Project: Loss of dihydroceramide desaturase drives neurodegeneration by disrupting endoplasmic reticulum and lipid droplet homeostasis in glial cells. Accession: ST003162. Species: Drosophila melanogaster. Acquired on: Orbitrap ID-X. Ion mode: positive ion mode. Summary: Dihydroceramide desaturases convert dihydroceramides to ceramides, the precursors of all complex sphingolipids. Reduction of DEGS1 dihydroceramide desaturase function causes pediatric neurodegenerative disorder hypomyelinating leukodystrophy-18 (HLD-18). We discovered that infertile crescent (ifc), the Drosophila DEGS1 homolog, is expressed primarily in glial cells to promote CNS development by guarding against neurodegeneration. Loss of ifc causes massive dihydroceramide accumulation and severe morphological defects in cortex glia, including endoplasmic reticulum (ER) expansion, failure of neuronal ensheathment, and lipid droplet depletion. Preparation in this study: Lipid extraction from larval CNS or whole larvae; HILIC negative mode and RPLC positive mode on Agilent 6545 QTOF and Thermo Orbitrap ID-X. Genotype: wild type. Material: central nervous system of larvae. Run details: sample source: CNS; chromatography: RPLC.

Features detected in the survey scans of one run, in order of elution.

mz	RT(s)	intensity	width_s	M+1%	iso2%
772.585	1113	1.1e5	2	-	-
705.521	1113	1.0e5	2	-	-
575.503	1113	9.4e4	2	-	-
615.496	1113	8.2e4	2	-	-
839.457	1113	7.0e4	4	38	-
659.513	1113	6.7e4	2	-	-
1068.646	1113	6.0e4	2	-	-
772.618	1113	5.5e4	3	-	-
471.340	1113	5.5e4	6	51	-
864.525	1113	5.4e4	6	-	-
610.588	1113	4.8e4	2	-	-
559.393	1113	4.5e4	4	71	-
1371.960	1113	4.3e4	2	-	-
657.485	1114	3.0e5	4	49	7
707.491	1114	2.8e5	2	-	-
692.619	1114	2.5e5	4	31	9
601.519	1114	2.4e5	3	34	7
663.567	1114	1.9e5	2	33	-
624.640	1114	1.7e5	6	47	9
722.508	1114	1.4e5	2	32	-
779.593	1114	1.1e5	2	-	-
699.470	1114	9.2e4	5	-	-
880.620	1114	9.0e4	2	-	-
706.634	1114	8.7e4	3	38	-
703.482	1114	8.3e4	4	31	-
709.499	1114	8.1e4	6	53	-
339.289	1114	6.8e4	5	-	-
573.440	1114	6.3e4	5	-	-
920.557	1114	6.3e4	2	-	-
473.265	1114	5.4e4	10	-	-
515.366	1114	5.4e4	12	-	-
534.501	1114	5.3e4	80	-	-
968.672	1114	5.3e4	2	-	-
833.509	1114	5.1e4	2	-	-
677.583	1114	5.0e4	2	-	-
761.466	1114	4.7e4	5	-	-
521.327	1114	4.6e4	3	-	-
548.517	1114	4.6e4	10	-	-
515.424	1114	4.5e4	5	-	-
562.402	1114	4.5e4	2	-	-
1428.022	1114	4.4e4	2	-	-
964.583	1114	4.3e4	2	-	-
627.496	1114	2.9e5	5	56	15
619.530	1114	7.0e4	3	43	-
649.551	1114	6.5e4	5	42	-
337.274	1114	5.2e4	6	-	-
576.466	1120	1.3e5	2	-	-
632.528	1120	1.1e5	2	48	-
774.539	1121	5.2e4	7	50	-
706.574	1121	1.2e5	7	-	-
242.917	1122	7.9e4	20	-	-
707.578	1123	5.5e4	6	37	-
220.935	1124	1.1e5	22	-	-
632.528	1126	7.6e4	2	46	-
641.512	1127	1.7e5	7	44	11
664.587	1127	6.7e4	7	51	-
657.485	1128	5.9e4	6	-	-
638.656	1128	2.9e5	9	-	-
587.549	1128	2.9e5	8	39	9
609.604	1128	1.5e5	7	-	-
568.566	1128	7.6e4	7	46	-
838.524	1128	8.8e4	6	-	-
623.620	1129	3.3e5	7	40	-
833.710	1129	2.4e5	6	54	16
861.531	1129	2.3e5	8	-	-
816.542	1129	1.3e5	6	38	-
770.545	1129	9.1e4	6	43	-
844.541	1129	8.7e4	6	47	-
855.515	1129	6.3e4	8	54	-
952.517	1129	6.2e4	7	-	-
819.695	1129	2.3e5	6	50	17
639.659	1129	1.3e5	8	23	-
1464.172	1129	1.2e5	5	103	47
792.528	1129	9.3e4	6	-	-
908.553	1129	7.6e4	9	48	-
930.535	1129	6.9e4	7	53	-
923.501	1129	4.5e4	7	-	-
1486.153	1130	6.1e4	5	101	57
833.533	1130	6.1e4	6	57	-
610.608	1130	5.2e4	6	-	-
591.571	1130	2.0e5	6	45	12
839.549	1130	8.1e4	7	42	-
974.499	1130	6.2e4	8	46	-
816.646	1130	5.3e4	7	-	-
862.535	1130	1.2e5	8	-	-
834.512	1131	6.0e4	7	-	-
848.272	1132	1.1e5	5	74	56
946.508	1132	6.2e4	8	-	-
875.282	1132	4.7e4	5	79	-
919.490	1132	4.5e4	7	-	-
756.590	1136	7.5e4	5	49	-
1178.334	1142	6.2e4	5	48	-
1187.352	1143	1.6e5	5	-	-
1188.352	1144	1.9e5	4	104	63
606.546	1144	5.5e4	5	43	-
578.514	1144	4.4e4	5	41	-
802.570	1144	2.2e5	6	-	-
887.547	1144	7.9e4	6	45	15
716.640	1144	6.4e4	6	50	-
859.726	1144	4.9e4	7	62	-
688.609	1144	7.1e4	6	-	-
845.710	1144	6.0e4	6	50	-
576.466	1145	6.7e4	2	-	-
719.541	1145	5.0e4	2	-	-
730.538	1145	4.4e4	2	-	-
803.573	1146	9.3e4	6	-	-
796.583	1146	2.1e5	7	52	-
818.565	1146	8.2e4	6	-	-
693.564	1146	6.5e4	5	37	-
591.496	1148	9.1e4	5	55	-
634.489	1152	5.0e4	5	-	-
640.587	1153	1.3e5	5	40	-
784.585	1153	5.7e4	2	-	-
1212.033	1153	1.6e5	4	82	38
702.489	1153	1.6e5	7	39	12
633.485	1153	1.2e5	5	-	-
679.482	1153	1.1e5	7	-	-
685.499	1153	9.8e4	6	47	-
815.457	1153	5.3e4	6	55	-
675.470	1154	8.1e4	7	42	-
577.519	1155	1.3e5	5	39	-
614.563	1155	4.5e4	5	-	-
1013.304	1155	6.5e4	5	81	58
1012.304	1155	6.2e4	5	-	-
531.408	1155	1.3e5	2	-	-
744.554	1155	7.3e4	2	-	-
742.538	1155	6.0e4	2	39	-
728.559	1155	4.6e4	2	-	-
1039.314	1156	5.7e4	5	80	73
473.265	1157	5.0e4	19	38	-
596.598	1159	2.2e5	8	44	10
339.289	1159	6.5e4	5	-	-
659.501	1159	8.6e4	6	42	-
701.486	1159	5.7e4	6	-	-
666.603	1159	1.3e5	5	45	15
711.515	1159	5.8e4	6	56	-
705.498	1159	5.5e4	5	-	-
728.505	1161	1.1e5	5	48	-
603.535	1161	8.9e4	5	45	-
712.234	1162	1.0e5	5	67	42
548.504	1165	5.4e4	6	33	-
531.408	1170	1.3e5	2	38	-
618.513	1170	8.8e4	2	35	-
718.538	1170	7.3e4	2	-	-
576.466	1170	6.6e4	2	-	-
632.528	1170	5.4e4	2	-	-
716.523	1170	5.3e4	2	37	-
744.554	1170	5.2e4	2	42	-
594.582	1171	1.7e5	6	52	-
616.564	1171	5.5e4	6	51	-
208.181	1171	5.2e4	25	-	-
624.236	1171	5.0e4	7	63	42
576.571	1171	9.0e4	5	45	-
949.301	1177	7.6e4	5	84	67
922.290	1177	8.1e4	5	85	70
758.606	1178	6.0e4	6	57	-
1220.344	1179	3.1e5	5	117	-
1261.371	1179	1.3e5	5	113	-
1247.355	1179	3.3e5	5	107	108
305.912	1181	4.3e4	169	-	-
253.239	1185	1.4e5	25	-	-
782.603	1185	2.4e5	6	51	13
804.585	1185	1.2e5	6	50	16
889.563	1186	4.5e4	6	56	-
639.659	1187	1.7e5	8	21	-
682.709	1187	7.4e4	7	25	-
615.580	1187	1.0e5	6	39	-
651.651	1188	7.2e4	7	51	12
637.636	1188	4.6e4	6	36	-
225.207	1189	2.0e5	39	18	-
1114.334	1193	5.3e4	4	93	67
1086.322	1194	4.4e4	5	-	-
1087.324	1194	5.6e4	4	77	52
1113.333	1195	4.8e4	5	-	-
721.595	1198	5.5e4	6	51	-
744.671	1198	5.4e4	6	54	16
716.640	1199	7.2e4	6	50	-
619.527	1203	1.3e5	5	39	13
614.572	1203	6.7e4	4	-	-
628.374	1204	4.5e4	8	43	-
645.543	1209	1.5e5	5	51	12
640.587	1209	1.3e5	5	39	-
1294.363	1210	2.7e5	5	125	-
1335.389	1210	1.4e5	5	126	-
1023.320	1215	7.6e4	5	78	77
998.308	1215	6.1e4	5	56	30
996.309	1217	6.9e4	4	83	-
288.922	1217	6.0e4	220	-	-
786.253	1217	1.4e5	5	73	47
799.248	1217	5.9e4	5	67	58
814.284	1218	4.7e4	6	-	-
698.255	1222	1.7e5	6	62	39
1410.943	1222	5.2e4	7	90	44
940.853	1227	4.3e4	6	64	22
624.629	1228	2.6e5	6	46	-
968.885	1228	5.6e4	6	59	26
1438.965	1228	4.9e4	7	43	-
1436.958	1228	1.1e5	6	-	-
1437.961	1229	9.4e4	6	-	-
1462.973	1234	7.7e4	6	93	55
